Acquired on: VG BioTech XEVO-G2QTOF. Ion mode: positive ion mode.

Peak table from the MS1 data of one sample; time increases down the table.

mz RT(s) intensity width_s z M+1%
156.965 5 2.0e2 4 - -
145.955 5 1.4e2 2 - -
135.947 5 3.5e2 3 - -
145.932 5 2.4e2 2 - -
142.963 5 1.7e2 2 - -
147.934 5 1.1e2 3 - -
117.935 6 2.0e2 7 - -
102.011 6 1.6e2 2 - -
97.970 7 2.4e2 2 - -
102.014 7 2.0e2 2 - -
140.996 7 1.2e2 4 - -
186.980 7 1.3e2 2 - -
147.930 7 1.3e2 3 - -
171.996 7 1.2e2 2 - -
158.005 8 3.5e2 6 - -
89.940 8 1.3e2 1 - -
145.926 9 1.6e2 7 - -
154.965 10 1.4e2 3 - -
169.975 10 1.4e2 7 - -
96.959 10 1.3e2 6 - -
161.969 10 1.2e2 5 - -
143.960 12 2.9e2 4 - -
169.981 12 1.2e2 3 - -
163.938 12 3.3e2 3 - -
186.985 12 1.4e2 3 - -
106.992 12 1.2e2 3 - -
184.986 12 2.2e2 2 - -
135.949 13 2.1e2 2 - -
117.932 13 2.0e2 4 - -
187.960 13 1.5e2 4 - -
184.981 13 1.5e2 4 - -
154.969 13 1.2e2 2 - -
149.927 14 1.2e2 2 - -
236.938 14 1.2e2 2 - -
142.959 15 2.4e2 1 - -
97.970 15 1.5e2 2 - -
159.973 15 1.3e2 2 - -
182.985 16 4.4e2 2 - -
96.961 16 3.4e2 2 - -
156.964 16 1.8e2 2 - -
149.933 16 1.3e2 2 - -
182.986 17 4.2e2 15 - -
107.950 17 2.0e2 2 - -
153.127 17 1.5e2 2 - -
118.943 18 2.9e2 5 - -
159.970 18 1.9e2 3 - -
117.934 19 3.0e2 5 - -
96.958 19 2.2e2 5 - -
131.970 19 1.8e2 3 - -
171.992 21 1.8e2 5 - -
145.930 21 2.3e2 12 - -
182.963 21 1.4e2 5 - -
139.962 21 2.4e2 9 - -
149.933 21 1.6e2 3 - -
118.940 21 1.6e2 3 - -
135.946 22 4.1e2 4 - -
102.011 22 1.2e2 2 - -
107.950 22 1.7e2 2 - -
145.953 23 1.5e2 4 - -
186.981 24 1.7e2 2 - -
142.961 24 3.0e2 3 - -
143.958 24 3.0e2 10 - -
142.956 25 1.2e2 5 - -
171.996 25 1.2e2 4 - -
139.966 25 2.3e2 2 - -
156.965 25 1.9e2 6 - -
117.932 25 2.7e2 3 - -
184.986 25 2.3e2 10 - -
143.955 25 1.7e2 2 - -
145.958 26 1.8e2 1 - -
184.982 27 1.4e2 2 - -
128.970 27 1.4e2 5 - -
171.987 27 1.3e2 4 - -
146.934 27 1.4e2 4 - -
186.981 27 1.4e2 2 - -
102.010 28 2.0e2 4 - -
97.972 28 1.7e2 4 - -
96.962 29 1.7e2 7 - -
118.941 31 2.7e2 10 - -
147.926 31 1.9e2 3 - -
145.952 31 1.2e2 1 - -
187.964 31 1.2e2 2 - -
149.930 32 1.6e2 5 - -
159.966 32 3.1e2 9 - -
153.128 32 1.2e2 3 - -
169.978 32 1.3e2 3 - -
163.940 33 2.9e2 8 - -
145.925 33 1.5e2 1 - -
145.932 33 2.1e2 2 - -
118.945 34 1.9e2 2 - -
117.933 34 2.3e2 5 - -
145.954 34 1.2e2 3 - -
102.012 35 1.8e2 1 - -
142.958 35 2.4e2 2 - -
159.970 35 2.0e2 10 - -
145.927 35 1.4e2 2 - -
106.991 35 1.3e2 2 - -
161.971 35 1.3e2 3 - -
113.963 36 4.2e2 9 - -
184.987 36 2.0e2 4 - -
145.951 36 1.3e2 6 - -
223.062 36 1.3e2 10 - -
159.965 37 3.1e2 7 - -
139.962 37 2.1e2 4 - -
97.966 37 1.7e2 4 - -
163.937 37 2.2e2 6 - -
182.962 37 1.4e2 4 - -
156.964 37 2.0e2 1 - -
184.984 37 1.8e2 4 - -
140.994 38 1.6e2 3 - -
187.963 38 1.2e2 3 - -
143.958 38 4.0e2 5 - -
97.969 38 1.9e2 4 - -
142.963 38 1.9e2 5 - -
118.946 38 1.6e2 5 - -
149.934 39 1.3e2 3 - -
171.991 40 2.0e2 3 - -
145.928 40 2.4e2 2 - -
130.009 40 2.1e2 4 - -
96.960 40 2.0e2 4 - -
184.987 40 1.8e2 4 - -
147.931 40 1.6e2 4 - -
143.956 41 2.9e2 2 - -
100.023 44 3.1e2 4 - -
106.003 44 3.0e2 6 - -
70.979 45 2.0e2 3 - -
131.031 53 3.6e2 10 - -
544.133 57 2.0e2 5 - -
124.038 58 4.2e2 5 - -
365.104 58 3.8e2 4 - -
289.093 58 3.8e2 5 - -
397.040 58 3.2e2 8 - -
225.017 58 3.2e2 4 - -
368.004 58 3.0e2 9 - -
102.091 58 2.3e2 8 - -
188.089 58 2.2e2 3 - -
116.036 58 2.1e2 4 - -
191.047 58 1.8e2 8 - -
148.096 58 1.5e2 7 - -
203.055 58 1.4e2 11 - -
442.034 58 1.2e2 4 - -
83.049 58 1.2e2 8 - -
335.074 59 3.6e2 9 - -
306.005 59 3.6e2 8 - -
89.022 59 2.5e2 5 - -
517.007 59 2.5e2 8 - -
161.043 59 2.3e2 8 - -
171.031 59 2.2e2 13 - -
204.093 59 1.3e2 11 - -
133.051 63 1.8e2 7 - -
147.026 63 1.5e2 5 - -
319.989 63 1.2e2 9 - -
123.055 64 1.2e2 7 - -
160.061 65 2.9e2 3 - -
286.915 65 2.8e2 12 - -
383.072 65 2.3e2 2 - -
175.019 65 2.2e2 8 - -
259.964 65 2.0e2 12 - -
349.991 65 1.9e2 8 - -
334.969 65 3.5e2 10 - -
230.985 65 3.4e2 7 - -
210.438 65 1.9e2 2 - -
285.917 65 2.0e2 4 - -
394.994 65 1.7e2 4 - -
95.015 65 1.5e2 12 - -
619.966 65 1.4e2 4 - -
150.077 66 2.3e2 4 - -
117.017 66 1.4e2 7 - -
136.059 66 1.3e2 7 - -
382.074 66 1.3e2 3 - -
291.020 67 3.4e2 3 - -
177.956 67 3.1e2 8 - -
393.981 67 2.9e2 4 - -
284.132 67 1.5e2 3 - -
141.019 67 3.5e2 9 - -
319.972 67 1.5e2 6 - -
172.982 67 1.4e2 10 - -
198.150 67 1.2e2 6 - -
229.975 68 3.8e2 10 - -
190.101 68 2.2e2 3 - -
333.962 68 1.6e2 13 - -
102.054 68 1.4e2 6 - -
131.034 68 3.1e2 5 - -
101.023 68 2.4e2 4 - -
138.053 68 1.8e2 4 - -
175.023 69 3.4e2 4 - -
363.970 69 1.8e2 5 - -
113.964 69 3.1e2 8 - -
356.153 69 1.9e2 6 - -
381.084 70 2.7e2 13 - -
380.968 71 1.9e2 5 - -
127.040 71 1.5e2 11 - -
128.071 72 3.3e2 9 - -
184.982 72 1.4e2 3 - -
124.039 73 3.1e2 3 - -
379.966 73 2.4e2 6 - -
344.931 73 1.6e2 11 - -
202.947 73 2.7e2 12 - -
336.938 73 1.5e2 3 - -
431.939 73 1.5e2 7 - -
